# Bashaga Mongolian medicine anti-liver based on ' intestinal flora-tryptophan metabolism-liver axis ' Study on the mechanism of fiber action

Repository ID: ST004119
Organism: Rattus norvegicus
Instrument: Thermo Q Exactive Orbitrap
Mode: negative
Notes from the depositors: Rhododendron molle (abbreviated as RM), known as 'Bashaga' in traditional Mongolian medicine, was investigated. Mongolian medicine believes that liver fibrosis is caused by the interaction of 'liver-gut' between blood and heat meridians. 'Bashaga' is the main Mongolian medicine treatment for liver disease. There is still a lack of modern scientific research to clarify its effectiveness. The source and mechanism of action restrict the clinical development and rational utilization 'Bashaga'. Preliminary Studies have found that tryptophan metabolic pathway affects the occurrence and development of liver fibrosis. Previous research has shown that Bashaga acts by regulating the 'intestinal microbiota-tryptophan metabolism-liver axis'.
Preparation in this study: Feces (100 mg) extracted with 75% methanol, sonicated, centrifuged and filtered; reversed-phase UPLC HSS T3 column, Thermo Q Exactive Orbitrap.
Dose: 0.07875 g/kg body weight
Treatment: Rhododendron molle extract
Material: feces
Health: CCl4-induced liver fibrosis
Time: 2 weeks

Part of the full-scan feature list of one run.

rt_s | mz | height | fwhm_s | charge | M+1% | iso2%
741 | 326.188 | 7.8e4 | 30 | - | - | -
741 | 507.441 | 5.9e4 | 9 | - | - | -
741 | 654.788 | 5.1e4 | 19 | - | - | -
741 | 491.283 | 3.3e4 | 11 | - | - | -
744 | 314.879 | 1.3e5 | 39 | - | - | -
744 | 890.856 | 9.3e4 | 9 | - | - | -
744 | 123.901 | 8.1e4 | 39 | - | - | -
744 | 150.990 | 5.8e4 | 17 | - | - | -
744 | 527.304 | 4.9e4 | 15 | - | - | -
744 | 520.080 | 4.0e4 | 11 | - | - | -
746 | 366.940 | 3.7e5 | 17 | - | - | -
746 | 558.924 | 2.2e5 | 17 | - | - | -
746 | 224.803 | 1.8e5 | 30 | - | - | -
746 | 743.615 | 1.6e5 | 45 | 1 | 56 | -
746 | 679.351 | 1.5e5 | 21 | 1 | 50 | -
746 | 226.801 | 1.1e5 | 28 | - | - | -
746 | 519.372 | 9.8e4 | 30 | - | - | -
746 | 163.907 | 8.4e4 | 19 | - | - | -
746 | 498.297 | 8.1e4 | 28 | - | - | -
746 | 560.921 | 8.1e4 | 15 | - | - | -
746 | 378.157 | 7.0e4 | 11 | - | - | -
746 | 251.822 | 6.5e4 | 30 | - | - | -
746 | 150.920 | 4.5e4 | 26 | - | - | -
746 | 726.624 | 4.3e4 | 15 | - | - | -
746 | 746.633 | 4.3e4 | 28 | - | - | -
746 | 223.798 | 4.2e4 | 13 | - | - | -
748 | 397.368 | 1.1e5 | 21 | 1 | 42 | -
748 | 368.937 | 1.1e5 | 21 | - | - | -
748 | 200.954 | 9.7e4 | 15 | - | - | -
748 | 118.003 | 6.8e4 | 26 | - | - | -
748 | 645.541 | 6.2e4 | 11 | - | - | -
748 | 165.905 | 5.5e4 | 32 | - | - | -
748 | 316.739 | 4.5e4 | 13 | - | - | -
748 | 631.490 | 4.4e4 | 26 | - | - | -
748 | 552.898 | 4.1e4 | 26 | - | - | -
748 | 390.904 | 3.7e4 | 30 | - | - | -
750 | 171.030 | 5.3e4 | 43 | - | - | -
750 | 303.884 | 4.0e4 | 19 | - | - | -
750 | 254.926 | 3.8e4 | 30 | - | - | -
750 | 481.123 | 3.5e4 | 19 | - | - | -
752 | 718.500 | 1.7e5 | 9 | - | - | -
752 | 121.003 | 6.7e4 | 13 | - | - | -
752 | 215.837 | 5.7e4 | 19 | - | - | -
752 | 435.103 | 4.5e4 | 32 | - | - | -
754 | 297.243 | 5.6e5 | 9 | - | - | -
754 | 220.948 | 2.1e5 | 47 | - | - | -
754 | 525.325 | 1.7e5 | 17 | - | - | -
754 | 505.263 | 1.2e5 | 13 | - | - | -
754 | 187.025 | 5.9e4 | 32 | - | - | -
754 | 149.987 | 5.2e4 | 15 | - | - | -
754 | 471.278 | 4.7e4 | 9 | - | - | -
754 | 136.014 | 3.8e4 | 15 | - | - | -
756 | 218.906 | 2.9e5 | 39 | - | - | -
756 | 589.480 | 2.1e5 | 11 | - | - | -
756 | 573.484 | 1.7e5 | 13 | - | - | -
756 | 397.332 | 1.4e5 | 11 | - | - | -
756 | 395.189 | 1.4e5 | 11 | - | - | -
756 | 141.020 | 1.2e5 | 36 | - | - | -
756 | 616.498 | 8.8e4 | 13 | - | - | -
756 | 124.954 | 7.8e4 | 21 | - | - | -
756 | 218.876 | 7.5e4 | 26 | - | - | -
756 | 203.862 | 6.0e4 | 21 | - | - | -
756 | 249.920 | 4.2e4 | 39 | - | - | -
756 | 117.018 | 3.5e4 | 15 | - | - | -
759 | 423.348 | 1.9e5 | 11 | - | - | -
759 | 449.364 | 1.6e5 | 11 | - | - | -
759 | 107.955 | 1.2e5 | 39 | - | - | -
759 | 132.019 | 1.2e5 | 43 | - | - | -
759 | 140.024 | 9.3e4 | 19 | - | - | -
759 | 360.715 | 9.1e4 | 39 | - | - | -
759 | 489.391 | 5.8e4 | 9 | - | - | -
759 | 167.035 | 2.8e4 | 19 | - | - | -
761 | 203.020 | 1.0e5 | 41 | - | - | -
761 | 150.990 | 7.5e4 | 17 | - | - | -
761 | 109.003 | 5.4e4 | 19 | - | - | -
761 | 243.995 | 3.1e4 | 21 | - | - | -
761 | 187.941 | 2.7e4 | 34 | - | - | -
763 | 252.927 | 9.6e4 | 11 | - | - | -
763 | 107.024 | 8.4e4 | 39 | - | - | -
763 | 146.960 | 8.4e4 | 28 | - | - | -
763 | 144.019 | 7.4e4 | 30 | - | - | -
763 | 348.926 | 5.1e4 | 15 | - | - | -
763 | 147.969 | 4.8e4 | 17 | - | - | -
763 | 136.014 | 4.6e4 | 11 | - | - | -
765 | 197.906 | 2.7e5 | 41 | - | - | -
765 | 226.909 | 2.6e5 | 21 | - | - | -
765 | 216.880 | 1.6e5 | 19 | - | - | -
765 | 121.998 | 1.3e5 | 34 | - | - | -
765 | 146.035 | 1.0e5 | 15 | - | - | -
765 | 659.521 | 8.2e4 | 15 | - | - | -
765 | 225.869 | 7.2e4 | 17 | - | - | -
765 | 283.042 | 6.9e4 | 26 | - | - | -
765 | 842.759 | 5.6e4 | 26 | - | - | -
765 | 727.620 | 5.5e4 | 11 | - | - | -
765 | 133.998 | 2.8e4 | 32 | - | - | -
767 | 617.511 | 3.5e5 | 13 | 1 | 52 | -
767 | 182.918 | 3.0e5 | 24 | - | - | -
767 | 137.023 | 1.5e5 | 51 | - | - | -
767 | 184.914 | 1.1e5 | 21 | - | - | -
767 | 346.930 | 1.0e5 | 21 | - | - | -
767 | 580.989 | 1.0e5 | 9 | - | - | -
767 | 270.936 | 5.5e4 | 13 | - | - | -
767 | 167.877 | 5.3e4 | 28 | - | - | -
767 | 245.882 | 4.7e4 | 13 | - | - | -
769 | 425.364 | 2.2e5 | 13 | - | - | -
769 | 600.520 | 6.7e4 | 11 | - | - | -
769 | 114.008 | 5.2e4 | 19 | - | - | -
769 | 180.988 | 3.0e4 | 39 | - | - | -
771 | 727.055 | 9.0e4 | 13 | - | - | -
771 | 198.904 | 8.8e4 | 28 | - | - | -
771 | 427.229 | 7.2e4 | 6 | - | - | -
771 | 226.994 | 5.3e4 | 19 | - | - | -
774 | 580.970 | 2.3e5 | 6 | - | - | -
